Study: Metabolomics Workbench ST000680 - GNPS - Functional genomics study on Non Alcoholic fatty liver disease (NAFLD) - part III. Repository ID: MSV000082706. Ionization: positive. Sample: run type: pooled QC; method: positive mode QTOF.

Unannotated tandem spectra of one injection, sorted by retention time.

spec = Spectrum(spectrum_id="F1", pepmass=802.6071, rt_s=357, masses=[184.072, 219.174, 220.178, 619.470, 743.462, 744.551, 785.530], heights=[144, 331, 121, 282, 295, 1000, 89])

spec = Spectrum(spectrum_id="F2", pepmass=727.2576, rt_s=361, masses=[146.981, 522.518, 544.502, 667.469, 668.464, 668.500, 692.544], heights=[36, 24, 470, 64, 147, 1000, 37])

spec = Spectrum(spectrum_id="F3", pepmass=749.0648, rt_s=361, masses=[528.507, 529.518, 546.517, 690.551, 719.525, 749.069], heights=[76, 101, 154, 116, 148, 1000])

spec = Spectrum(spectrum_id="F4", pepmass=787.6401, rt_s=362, masses=[184.070, 185.078, 186.077, 550.338, 551.325, 604.477, 624.519, 646.466, 646.510, 668.518, 727.552, 727.579, 728.433, 728.450, 728.480, 729.555, 729.586, 729.610, 731.557, 787.641], heights=[562, 87, 50, 21, 21, 135, 69, 47, 93, 71, 185, 49, 49, 191, 235, 148, 883, 1000, 25, 433])

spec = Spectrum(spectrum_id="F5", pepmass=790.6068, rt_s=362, masses=[184.073, 369.350, 404.387, 649.512, 732.553, 790.599], heights=[138, 58, 32, 24, 1000, 327])

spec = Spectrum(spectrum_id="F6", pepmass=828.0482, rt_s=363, masses=[86.101, 146.985, 184.076, 513.235, 623.533, 645.487, 769.479, 806.568, 825.573, 825.881, 825.914, 828.045], heights=[33, 53, 100, 37, 54, 965, 1000, 124, 62, 31, 78, 137])

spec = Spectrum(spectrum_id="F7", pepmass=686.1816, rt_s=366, masses=[207.031, 223.063, 266.998, 281.050, 297.080, 341.018, 355.069, 371.101, 373.079, 429.092, 445.118, 447.098, 669.153, 686.181], heights=[41, 97, 54, 228, 92, 47, 629, 369, 53, 131, 15, 22, 41, 1000])

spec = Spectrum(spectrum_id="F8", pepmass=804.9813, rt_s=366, masses=[146.980, 184.073, 313.281, 489.240, 599.488, 599.517, 621.485, 717.591, 721.463, 745.477, 780.544, 781.547, 782.558, 783.557, 783.606, 784.584, 801.984], heights=[96, 407, 52, 56, 72, 108, 1000, 188, 45, 886, 117, 91, 40, 63, 38, 97, 64])

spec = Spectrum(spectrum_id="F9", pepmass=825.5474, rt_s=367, masses=[184.071, 367.197, 478.333, 478.374, 502.340, 514.303, 550.318, 642.509, 642.540, 697.426, 712.278, 766.483, 766.582, 767.526, 767.561, 767.583, 767.594, 767.609, 804.536, 806.564, 809.576, 825.547], heights=[120, 16, 58, 14, 19, 14, 140, 46, 16, 66, 28, 20, 29, 12, 39, 94, 35, 62, 24, 77, 18, 1000])

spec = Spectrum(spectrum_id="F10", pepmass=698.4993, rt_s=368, masses=[119.085, 413.321, 547.389, 681.468, 698.501], heights=[167, 27, 33, 1000, 400])

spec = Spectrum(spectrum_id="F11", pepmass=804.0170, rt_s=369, masses=[184.074, 185.073, 489.223, 526.332, 599.522, 603.519, 603.550, 621.481, 621.513, 745.476, 745.520, 758.565, 758.591, 782.538, 782.572, 783.570, 783.612, 784.565, 801.962], heights=[438, 58, 34, 36, 28, 121, 38, 683, 81, 1000, 49, 187, 157, 107, 585, 340, 33, 101, 110])

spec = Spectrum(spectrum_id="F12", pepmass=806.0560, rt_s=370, masses=[184.073, 622.482, 623.502, 746.464, 783.570, 803.951, 804.018], heights=[1000, 143, 28, 149, 20, 21, 28])

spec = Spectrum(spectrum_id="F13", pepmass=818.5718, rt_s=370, masses=[184.073, 185.075, 759.572, 760.575], heights=[117, 26, 180, 1000])

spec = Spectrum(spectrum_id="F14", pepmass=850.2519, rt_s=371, masses=[147.065, 207.032, 221.084, 223.063, 266.998, 281.051, 297.083, 341.018, 355.070, 371.101, 389.115, 415.039, 429.085, 445.119, 463.125, 503.108, 519.138, 577.125, 593.158, 815.210, 847.541, 850.251], heights=[9, 11, 12, 32, 37, 83, 36, 105, 395, 306, 10, 16, 153, 190, 11, 52, 38, 32, 8, 162, 9, 1000])

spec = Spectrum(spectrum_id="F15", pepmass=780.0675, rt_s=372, masses=[184.074, 185.077, 575.512, 597.493, 721.471, 758.567, 759.570, 760.572], heights=[357, 45, 25, 82, 96, 634, 1000, 435])

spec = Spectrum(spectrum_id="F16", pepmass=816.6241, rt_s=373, masses=[184.073, 758.567, 816.621], heights=[120, 1000, 200])

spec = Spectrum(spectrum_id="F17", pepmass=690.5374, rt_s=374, masses=[125.004, 184.073, 311.258, 450.288, 549.486, 549.535, 575.501, 688.342, 690.543], heights=[9, 234, 7, 13, 269, 9, 12, 10, 1000])

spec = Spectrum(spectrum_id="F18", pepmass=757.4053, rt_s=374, masses=[184.073, 185.073, 496.325, 496.353, 575.509], heights=[1000, 110, 42, 87, 23])

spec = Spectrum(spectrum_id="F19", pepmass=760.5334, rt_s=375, masses=[86.097, 125.000, 184.073, 185.076, 186.077, 758.143], heights=[23, 53, 1000, 524, 265, 111])

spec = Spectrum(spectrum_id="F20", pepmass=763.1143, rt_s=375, masses=[124.999, 184.073, 185.078, 186.078, 187.081, 188.082, 623.515, 760.166, 760.571], heights=[46, 1000, 456, 499, 141, 54, 52, 56, 135])

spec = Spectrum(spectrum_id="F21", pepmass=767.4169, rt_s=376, masses=[184.073, 582.546, 625.512, 626.514, 758.567, 759.571], heights=[193, 26, 32, 119, 1000, 347])

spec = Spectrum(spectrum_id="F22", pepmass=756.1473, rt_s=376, masses=[86.097, 125.002, 184.073, 185.074, 753.585], heights=[40, 47, 1000, 80, 124])

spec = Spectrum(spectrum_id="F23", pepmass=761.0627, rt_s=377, masses=[125.000, 184.073, 185.077, 186.078], heights=[45, 1000, 296, 123])

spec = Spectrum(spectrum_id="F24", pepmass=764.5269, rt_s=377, masses=[579.534, 623.503, 764.532], heights=[1000, 731, 952])

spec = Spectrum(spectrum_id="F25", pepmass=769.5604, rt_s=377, masses=[184.073, 185.078, 575.502, 575.523, 597.487, 600.493, 600.518, 721.474, 751.552, 758.567, 767.118], heights=[515, 52, 20, 22, 131, 35, 32, 153, 21, 1000, 43])

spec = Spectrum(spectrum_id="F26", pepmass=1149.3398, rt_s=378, masses=[184.072, 721.485, 758.549, 758.591, 759.568, 780.580, 781.568, 782.530, 782.575, 808.584, 1149.337], heights=[94, 36, 425, 96, 187, 208, 417, 74, 125, 509, 1000])

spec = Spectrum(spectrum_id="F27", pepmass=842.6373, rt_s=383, masses=[184.074, 784.586, 842.636], heights=[108, 1000, 260])

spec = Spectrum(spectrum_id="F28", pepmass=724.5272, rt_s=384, masses=[155.180, 201.161, 219.177, 220.174, 335.266, 337.275, 363.279, 388.264, 390.263, 390.273, 390.282, 460.262, 583.505, 706.539, 707.501, 724.525], heights=[11, 9, 17, 14, 77, 195, 23, 90, 18, 12, 24, 10, 357, 8, 24, 1000])

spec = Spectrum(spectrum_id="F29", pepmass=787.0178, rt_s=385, masses=[86.097, 124.999, 184.073, 185.076, 186.077, 784.075], heights=[22, 40, 1000, 288, 109, 28])

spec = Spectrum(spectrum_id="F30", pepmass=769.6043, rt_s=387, masses=[184.073, 579.533, 580.538, 628.529, 752.548], heights=[59, 127, 1000, 20, 95])

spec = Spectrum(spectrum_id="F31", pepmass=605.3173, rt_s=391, masses=[117.009, 347.187, 575.306, 605.315], heights=[47, 11, 341, 1000])

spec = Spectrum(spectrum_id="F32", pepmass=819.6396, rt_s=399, masses=[184.073, 185.077, 760.586, 761.588], heights=[234, 31, 95, 1000])

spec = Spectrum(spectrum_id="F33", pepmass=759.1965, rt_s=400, masses=[125.000, 184.073, 185.076, 186.079, 740.614], heights=[26, 1000, 164, 25, 25])

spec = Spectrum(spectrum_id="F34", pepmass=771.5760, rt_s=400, masses=[184.073, 185.076, 599.500, 723.490, 760.580], heights=[1000, 146, 37, 70, 554])

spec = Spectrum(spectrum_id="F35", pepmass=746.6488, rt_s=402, masses=[125.001, 184.073, 185.077, 186.077, 605.487, 703.463, 728.605], heights=[22, 1000, 155, 23, 25, 58, 22])

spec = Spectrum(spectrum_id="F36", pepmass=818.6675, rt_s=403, masses=[184.073, 760.585], heights=[269, 1000])

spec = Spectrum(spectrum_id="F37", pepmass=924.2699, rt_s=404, masses=[147.066, 207.032, 221.084, 223.064, 266.999, 281.052, 297.081, 341.018, 355.070, 371.102, 415.038, 429.089, 445.120, 503.106, 519.137, 577.126, 593.157, 651.143, 667.178, 873.201, 889.232, 924.268], heights=[9, 14, 18, 33, 48, 100, 36, 135, 392, 375, 17, 330, 245, 57, 52, 14, 11, 20, 10, 11, 222, 1000])

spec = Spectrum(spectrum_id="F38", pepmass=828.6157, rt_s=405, masses=[184.073, 770.606, 772.581, 828.610], heights=[121, 130, 7, 1000])

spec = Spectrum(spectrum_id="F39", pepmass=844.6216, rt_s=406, masses=[184.073, 786.599], heights=[115, 1000])

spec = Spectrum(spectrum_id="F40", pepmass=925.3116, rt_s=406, masses=[223.065, 266.999, 281.050, 282.050, 297.084, 341.016, 342.019, 355.067, 356.072, 371.099, 372.101, 429.088, 430.088, 445.118, 446.120, 503.105, 504.103, 519.142, 520.135, 652.144, 810.601, 890.236], heights=[87, 135, 248, 90, 72, 298, 187, 1000, 654, 878, 596, 703, 633, 500, 459, 87, 100, 95, 121, 63, 85, 887])

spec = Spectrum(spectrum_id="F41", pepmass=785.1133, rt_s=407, masses=[125.001, 184.073, 185.075, 760.585, 761.583, 782.607, 783.561], heights=[39, 1000, 105, 42, 21, 22, 51])

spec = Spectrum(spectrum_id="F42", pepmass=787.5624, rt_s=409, masses=[86.098, 125.000, 184.072, 184.855, 184.961, 185.075, 503.330, 524.368, 525.374, 604.538, 785.091], heights=[42, 92, 1000, 30, 61, 371, 24, 39, 55, 29, 220])

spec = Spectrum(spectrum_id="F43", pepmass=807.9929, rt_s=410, masses=[184.073, 185.075, 625.496, 625.519, 749.506, 786.595, 786.658, 787.600, 788.605], heights=[388, 35, 30, 78, 175, 741, 25, 1000, 314])

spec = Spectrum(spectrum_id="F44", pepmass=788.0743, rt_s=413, masses=[86.098, 125.000, 184.073, 185.076, 785.089], heights=[22, 51, 1000, 201, 32])

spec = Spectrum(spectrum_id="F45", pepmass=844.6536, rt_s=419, masses=[184.073, 786.601], heights=[126, 1000])

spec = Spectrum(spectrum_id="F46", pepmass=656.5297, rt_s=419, masses=[131.085, 189.160, 201.163, 215.142, 293.224, 309.053, 311.256, 311.270, 311.277, 325.029, 335.249, 335.267, 337.271, 337.282, 509.459, 591.355, 591.382, 621.442, 621.489, 621.545, 639.439, 639.495], heights=[110, 110, 91, 94, 82, 254, 613, 85, 113, 87, 147, 117, 433, 162, 290, 136, 234, 160, 1000, 120, 243, 785])

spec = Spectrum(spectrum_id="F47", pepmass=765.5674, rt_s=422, masses=[184.069, 186.073, 341.282, 361.260, 361.278, 362.273, 378.278, 379.274, 387.295, 388.298, 405.299, 579.547, 580.539, 605.534, 623.530, 624.532, 624.557, 746.623, 765.559], heights=[44, 25, 18, 18, 31, 46, 28, 23, 51, 102, 36, 45, 873, 35, 24, 48, 33, 33, 1000])

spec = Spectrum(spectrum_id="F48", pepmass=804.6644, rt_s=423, masses=[184.073, 746.602], heights=[125, 1000])

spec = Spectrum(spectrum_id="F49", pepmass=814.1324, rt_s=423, masses=[125.000, 184.073, 185.077, 811.025], heights=[39, 1000, 148, 27])

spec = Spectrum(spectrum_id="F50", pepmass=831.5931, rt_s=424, masses=[184.073, 185.074, 506.346, 506.358, 506.376, 528.339, 553.536, 629.562, 648.493, 648.554, 648.578, 744.581, 746.600, 772.533, 772.558, 772.616, 772.643, 773.627, 773.680, 813.651, 813.691, 831.595], heights=[167, 66, 26, 35, 31, 75, 16, 33, 13, 24, 71, 53, 54, 34, 55, 25, 15, 441, 23, 19, 38, 1000])

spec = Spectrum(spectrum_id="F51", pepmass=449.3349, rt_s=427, masses=[59.063, 343.018, 368.361, 414.372, 449.338], heights=[666, 133, 69, 109, 1000])

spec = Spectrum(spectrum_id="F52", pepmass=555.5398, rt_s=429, masses=[253.271, 264.265, 265.271, 266.274, 267.277, 271.279, 283.285, 519.521, 535.525, 536.519, 537.533, 538.534, 555.546], heights=[27, 131, 241, 187, 74, 27, 61, 96, 136, 29, 1000, 48, 145])

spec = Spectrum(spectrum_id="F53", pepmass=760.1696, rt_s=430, masses=[125.000, 184.073, 185.076], heights=[32, 1000, 30])

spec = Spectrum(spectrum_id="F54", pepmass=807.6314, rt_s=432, masses=[184.075, 579.527, 624.567, 748.556, 805.043, 807.630], heights=[6, 12, 137, 225, 13, 1000])

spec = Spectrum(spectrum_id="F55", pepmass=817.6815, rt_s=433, masses=[125.000, 184.073, 185.077, 186.086, 465.350, 634.610, 758.525, 758.551, 758.604, 759.566, 759.637, 761.604, 774.485, 799.641, 799.675, 811.649, 817.670], heights=[5, 154, 6, 9, 27, 7, 12, 8, 26, 9, 174, 12, 12, 5, 12, 15, 1000])

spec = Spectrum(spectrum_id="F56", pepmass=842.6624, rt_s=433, masses=[184.073, 185.075, 186.076, 783.555, 784.573, 786.599, 842.654], heights=[101, 10, 12, 7, 25, 302, 1000])

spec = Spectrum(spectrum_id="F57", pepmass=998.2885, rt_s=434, masses=[207.032, 221.085, 223.065, 266.998, 281.050, 295.102, 297.082, 341.018, 355.069, 371.101, 415.036, 429.089, 445.120, 503.108, 519.137, 593.154, 651.148, 725.167, 741.196, 947.224, 963.252, 998.288], heights=[7, 12, 14, 29, 69, 6, 16, 77, 214, 227, 15, 183, 161, 95, 27, 7, 6, 9, 8, 10, 153, 1000])

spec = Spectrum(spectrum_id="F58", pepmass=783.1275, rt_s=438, masses=[124.998, 184.070, 185.072, 599.556, 641.543, 723.473, 723.514, 723.556, 724.535, 724.569], heights=[73, 1000, 44, 80, 83, 117, 147, 195, 49, 29])

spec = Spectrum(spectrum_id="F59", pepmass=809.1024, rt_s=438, masses=[184.071, 603.602, 624.569, 625.574, 626.537, 627.528, 667.565, 725.508, 725.534, 748.557, 749.489, 749.562, 750.561, 751.491, 751.520, 751.542, 782.616, 783.617, 784.569, 784.606, 784.663, 809.113], heights=[201, 27, 151, 658, 41, 70, 23, 44, 33, 266, 30, 1000, 117, 40, 51, 27, 25, 47, 106, 46, 61, 282])

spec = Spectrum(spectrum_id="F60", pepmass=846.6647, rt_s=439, masses=[184.073, 788.616], heights=[195, 1000])

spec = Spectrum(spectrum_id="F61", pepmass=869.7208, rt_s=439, masses=[184.073, 811.665, 813.615], heights=[156, 1000, 181])

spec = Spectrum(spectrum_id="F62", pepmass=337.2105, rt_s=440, masses=[59.063, 279.091, 319.289, 337.214], heights=[1000, 67, 29, 482])

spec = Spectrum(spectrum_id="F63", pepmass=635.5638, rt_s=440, masses=[335.256, 336.263, 337.273, 338.276, 339.289, 340.291, 599.503, 600.506, 618.518], heights=[25, 22, 147, 164, 36, 36, 24, 1000, 390])
